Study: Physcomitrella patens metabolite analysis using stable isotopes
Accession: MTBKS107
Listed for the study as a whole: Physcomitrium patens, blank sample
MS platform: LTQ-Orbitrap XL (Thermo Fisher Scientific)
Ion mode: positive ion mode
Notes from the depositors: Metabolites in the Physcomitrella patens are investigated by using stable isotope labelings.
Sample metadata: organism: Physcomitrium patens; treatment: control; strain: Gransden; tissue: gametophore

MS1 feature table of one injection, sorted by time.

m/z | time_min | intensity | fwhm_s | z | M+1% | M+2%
188.629 | 5.72 | 3.3e4 | 54 | - | - | -
188.612 | 5.72 | 3.2e4 | 10 | - | - | -
700.100 | 5.72 | 3.2e4 | 10 | - | - | -
378.081 | 5.72 | 3.1e4 | 13 | - | - | -
188.643 | 5.72 | 3.1e4 | 39 | - | - | -
188.616 | 5.72 | 3.0e4 | 23 | - | - | -
578.463 | 5.72 | 2.9e4 | 10 | - | - | -
188.608 | 5.72 | 2.8e4 | 22 | - | - | -
615.001 | 5.72 | 2.7e4 | 5 | - | - | -
188.650 | 5.72 | 2.4e4 | 28 | - | - | -
130.053 | 5.72 | 2.4e4 | 13 | - | - | -
556.127 | 5.72 | 2.3e4 | 8 | - | - | -
172.001 | 5.72 | 2.2e4 | 10 | - | - | -
422.159 | 5.72 | 2.2e4 | 8 | - | - | -
188.653 | 5.72 | 2.1e4 | 39 | - | - | -
188.605 | 5.72 | 2.0e4 | 22 | - | - | -
378.091 | 5.75 | 1.6e5 | 8 | - | - | -
783.031 | 5.75 | 1.6e5 | 7 | - | - | -
1027.077 | 5.75 | 1.2e5 | 7 | - | - | -
147.083 | 5.75 | 1.2e5 | 8 | - | - | -
916.069 | 5.75 | 1.2e5 | 7 | - | - | -
147.069 | 5.75 | 9.2e4 | 10 | - | - | -
428.119 | 5.75 | 7.6e4 | 7 | - | - | -
147.088 | 5.75 | 6.7e4 | 10 | - | - | -
818.092 | 5.75 | 6.6e4 | 7 | - | - | -
101.071 | 5.75 | 6.4e4 | 8 | - | - | -
478.963 | 5.75 | 5.8e4 | 10 | - | - | -
330.143 | 5.75 | 5.5e4 | 8 | - | - | -
147.052 | 5.75 | 5.1e4 | 8 | - | - | -
1125.054 | 5.75 | 5.1e4 | 7 | - | - | -
177.087 | 5.75 | 5.0e4 | 8 | - | - | -
147.063 | 5.75 | 4.8e4 | 10 | - | - | -
147.097 | 5.75 | 4.6e4 | 7 | - | - | -
147.051 | 5.75 | 4.5e4 | 8 | - | - | -
569.159 | 5.75 | 4.1e4 | 10 | - | - | -
377.096 | 5.75 | 4.1e4 | 7 | - | - | -
188.032 | 5.75 | 4.0e4 | 8 | - | - | -
437.117 | 5.75 | 3.9e4 | 13 | - | - | -
147.090 | 5.75 | 3.8e4 | 10 | - | - | -
530.055 | 5.75 | 3.6e4 | 5 | - | - | -
957.178 | 5.75 | 3.6e4 | 5 | - | - | -
147.284 | 5.75 | 3.3e4 | 8 | - | - | -
494.927 | 5.75 | 3.1e4 | 7 | - | - | -
517.023 | 5.75 | 3.0e4 | 7 | - | - | -
291.130 | 5.75 | 2.9e4 | 10 | - | - | -
396.950 | 5.75 | 2.6e4 | 7 | - | - | -
193.930 | 5.75 | 2.0e4 | 13 | - | - | -
275.124 | 5.78 | 1.9e5 | 7 | - | - | -
713.132 | 5.78 | 1.0e5 | 8 | 1 | 28 | -
391.113 | 5.78 | 8.0e4 | 8 | - | - | -
380.986 | 5.78 | 7.6e4 | 8 | - | - | -
462.089 | 5.78 | 6.3e4 | 7 | - | - | -
625.032 | 5.78 | 5.2e4 | 8 | - | - | -
723.009 | 5.78 | 4.6e4 | 8 | - | - | -
273.119 | 5.78 | 4.2e4 | 8 | - | - | -
350.085 | 5.78 | 3.0e4 | 12 | - | - | -
811.109 | 5.78 | 2.3e4 | 7 | - | - | -
271.069 | 5.81 | 1.5e5 | 12 | - | - | -
600.133 | 5.81 | 1.4e5 | 7 | - | - | -
266.135 | 5.81 | 7.0e4 | 7 | - | - | -
665.039 | 5.81 | 7.0e4 | 13 | - | - | -
527.055 | 5.81 | 5.5e4 | 8 | - | - | -
253.103 | 5.81 | 4.5e4 | 7 | - | - | -
282.118 | 5.81 | 3.7e4 | 12 | - | - | -
417.138 | 5.81 | 3.6e4 | 7 | - | - | -
218.042 | 5.81 | 3.6e4 | 7 | - | - | -
417.046 | 5.81 | 3.2e4 | 7 | - | - | -
686.120 | 5.81 | 3.0e4 | 7 | - | - | -
306.058 | 5.81 | 2.6e4 | 8 | - | - | -
578.507 | 5.81 | 2.2e4 | 24 | - | - | -
438.128 | 5.81 | 2.1e4 | 8 | - | - | -
567.062 | 5.81 | 1.9e4 | 7 | - | - | -
380.095 | 5.83 | 9.0e4 | 8 | - | - | -
187.000 | 5.83 | 8.6e4 | 19 | - | - | -
405.010 | 5.83 | 7.5e4 | 10 | - | - | -
404.179 | 5.83 | 7.5e4 | 7 | - | - | -
356.087 | 5.83 | 7.0e4 | 8 | - | - | -
258.103 | 5.83 | 6.7e4 | 10 | 1 | 29 | -
492.020 | 5.83 | 5.9e4 | 8 | - | - | -
319.069 | 5.83 | 3.1e4 | 8 | - | - | -
296.066 | 5.86 | 1.3e5 | 8 | - | - | -
207.134 | 5.86 | 1.3e5 | 5 | - | - | -
366.116 | 5.86 | 9.1e4 | 7 | - | - | -
515.213 | 5.86 | 8.6e4 | 7 | - | - | -
394.043 | 5.86 | 6.3e4 | 7 | - | - | -
670.126 | 5.86 | 3.7e4 | 7 | - | - | -
601.117 | 5.86 | 3.5e4 | 7 | - | - | -
555.180 | 5.86 | 3.1e4 | 5 | - | - | -
252.108 | 5.86 | 2.3e4 | 15 | - | - | -
364.100 | 5.86 | 2.2e4 | 10 | - | - | -
503.140 | 5.89 | 1.4e5 | 7 | - | - | -
294.130 | 5.89 | 1.2e5 | 7 | - | - | -
460.166 | 5.89 | 9.0e4 | 8 | - | - | -
104.073 | 5.89 | 7.7e4 | 7 | - | - | -
285.014 | 5.89 | 4.9e4 | 10 | - | - | -
512.174 | 5.89 | 4.8e4 | 7 | - | - | -
405.163 | 5.89 | 4.6e4 | 8 | - | - | -
447.078 | 5.89 | 4.6e4 | 7 | - | - | -
503.172 | 5.89 | 3.3e4 | 7 | - | - | -
212.022 | 5.89 | 3.3e4 | 12 | - | - | -
455.080 | 5.89 | 3.0e4 | 8 | - | - | -
267.119 | 5.89 | 2.9e4 | 10 | - | - | -
290.064 | 5.89 | 2.4e4 | 8 | - | - | -
466.123 | 5.89 | 2.2e4 | 8 | - | - | -
351.079 | 5.89 | 2.2e4 | 12 | - | - | -
238.049 | 5.92 | 1.7e5 | 12 | - | - | -
145.049 | 5.92 | 1.1e5 | 5 | - | - | -
284.134 | 5.92 | 9.8e4 | 8 | - | - | -
134.081 | 5.92 | 7.2e4 | 13 | - | - | -
113.000 | 5.92 | 6.5e4 | 10 | - | - | -
186.016 | 5.92 | 5.8e4 | 10 | - | - | -
393.091 | 5.92 | 5.5e4 | 7 | - | - | -
714.115 | 5.92 | 4.5e4 | 10 | - | - | -
608.089 | 5.92 | 4.2e4 | 13 | - | - | -
540.144 | 5.92 | 4.2e4 | 7 | - | - | -
491.067 | 5.92 | 4.2e4 | 8 | - | - | -
755.142 | 5.92 | 3.9e4 | 8 | - | - | -
420.162 | 5.92 | 3.7e4 | 19 | - | - | -
300.129 | 5.92 | 3.6e4 | 12 | - | - | -
359.075 | 5.92 | 3.6e4 | 8 | - | - | -
408.090 | 5.92 | 3.5e4 | 10 | - | - | -
104.074 | 5.92 | 3.1e4 | 10 | - | - | -
148.046 | 5.92 | 3.0e4 | 10 | - | - | -
447.067 | 5.92 | 2.7e4 | 8 | - | - | -
327.140 | 5.92 | 2.5e4 | 10 | - | - | -
498.131 | 5.92 | 2.5e4 | 7 | - | - | -
258.120 | 5.92 | 2.3e4 | 7 | - | - | -
494.348 | 5.92 | 2.3e4 | 13 | - | - | -
148.045 | 5.92 | 2.1e4 | 10 | - | - | -
556.164 | 5.94 | 1.6e5 | 8 | - | - | -
334.053 | 5.94 | 8.3e4 | 8 | - | - | -
652.229 | 5.94 | 6.2e4 | 15 | - | - | -
262.097 | 5.94 | 6.1e4 | 5 | - | - | -
409.157 | 5.94 | 5.7e4 | 7 | - | - | -
519.206 | 5.94 | 4.7e4 | 7 | - | - | -
149.057 | 5.94 | 4.7e4 | 8 | - | - | -
710.235 | 5.94 | 4.5e4 | 7 | 1 | 26 | -
393.081 | 5.94 | 4.4e4 | 8 | - | - | -
508.154 | 5.94 | 4.0e4 | 8 | - | - | -
357.250 | 5.94 | 3.3e4 | 8 | - | - | -
479.012 | 5.94 | 3.1e4 | 7 | - | - | -
442.167 | 5.94 | 2.9e4 | 8 | - | - | -
381.035 | 5.94 | 2.3e4 | 7 | - | - | -
424.085 | 5.94 | 2.2e4 | 8 | - | - | -
449.117 | 5.94 | 1.9e4 | 8 | - | - | -
133.060 | 5.97 | 1.0e5 | 12 | - | - | -
409.111 | 5.97 | 1.0e5 | 15 | 1 | 15 | -
159.076 | 5.97 | 1.0e5 | 8 | - | - | -
249.108 | 5.97 | 6.0e4 | 8 | - | - | -
148.080 | 5.97 | 5.7e4 | 5 | - | - | -
512.023 | 5.97 | 5.6e4 | 12 | - | - | -
148.053 | 5.97 | 5.2e4 | 10 | - | - | -
148.067 | 5.97 | 5.1e4 | 10 | - | - | -
523.200 | 5.97 | 5.0e4 | 7 | - | - | -
208.030 | 5.97 | 4.9e4 | 14 | - | - | -
374.129 | 5.97 | 4.9e4 | 12 | - | - | -
506.172 | 5.97 | 4.7e4 | 10 | 1 | 22 | -
812.230 | 5.97 | 3.7e4 | 8 | - | - | -
300.059 | 5.97 | 3.3e4 | 10 | - | - | -
339.092 | 5.97 | 3.1e4 | 12 | - | - | -
221.113 | 5.97 | 3.0e4 | 12 | - | - | -
263.100 | 5.97 | 2.9e4 | 12 | - | - | -
426.101 | 5.97 | 2.6e4 | 8 | - | - | -
148.043 | 5.97 | 2.6e4 | 8 | - | - | -
294.003 | 5.97 | 2.5e4 | 8 | - | - | -
475.177 | 5.97 | 2.5e4 | 7 | - | - | -
471.031 | 5.97 | 2.4e4 | 7 | - | - | -
148.035 | 5.97 | 2.2e4 | 7 | - | - | -
670.207 | 5.97 | 2.1e4 | 7 | - | - | -
248.088 | 5.97 | 2.1e4 | 12 | - | - | -
298.062 | 6.00 | 1.3e5 | 12 | 2 | 24 | -
203.103 | 6.00 | 1.2e5 | 9 | - | - | -
504.041 | 6.00 | 1.1e5 | 10 | - | - | -
309.129 | 6.00 | 8.6e4 | 12 | - | - | -
296.134 | 6.00 | 8.0e4 | 12 | - | - | -
166.053 | 6.00 | 7.1e4 | 9 | - | - | -
405.198 | 6.00 | 5.9e4 | 7 | - | - | -
262.108 | 6.00 | 5.5e4 | 8 | - | - | -
214.082 | 6.00 | 3.5e4 | 9 | - | - | -
478.126 | 6.00 | 3.5e4 | 7 | - | - | -
179.128 | 6.00 | 3.4e4 | 10 | - | - | -
399.090 | 6.00 | 2.8e4 | 10 | - | - | -
451.030 | 6.00 | 2.7e4 | 10 | - | - | -
378.161 | 6.00 | 2.4e4 | 10 | - | - | -
302.064 | 6.00 | 2.3e4 | 13 | - | - | -
275.053 | 6.00 | 2.0e4 | 7 | - | - | -
332.648 | 6.03 | 1.7e5 | 7 | 2 | 26 | -
564.214 | 6.03 | 1.4e5 | 7 | 1 | 19 | -
388.094 | 6.03 | 1.0e5 | 10 | 2 | 36 | -
385.092 | 6.03 | 1.0e5 | 12 | - | - | -
323.977 | 6.03 | 9.5e4 | 15 | 1 | 11 | -
402.129 | 6.03 | 9.1e4 | 9 | - | - | -
361.134 | 6.03 | 6.9e4 | 9 | - | - | -
380.108 | 6.03 | 5.2e4 | 9 | - | - | -
290.076 | 6.03 | 5.2e4 | 12 | - | - | -
489.115 | 6.03 | 4.3e4 | 9 | - | - | -
513.031 | 6.03 | 4.1e4 | 10 | - | - | -
164.063 | 6.03 | 3.8e4 | 12 | - | - | -
422.680 | 6.03 | 3.7e4 | 7 | - | - | -
282.087 | 6.03 | 3.6e4 | 9 | - | - | -
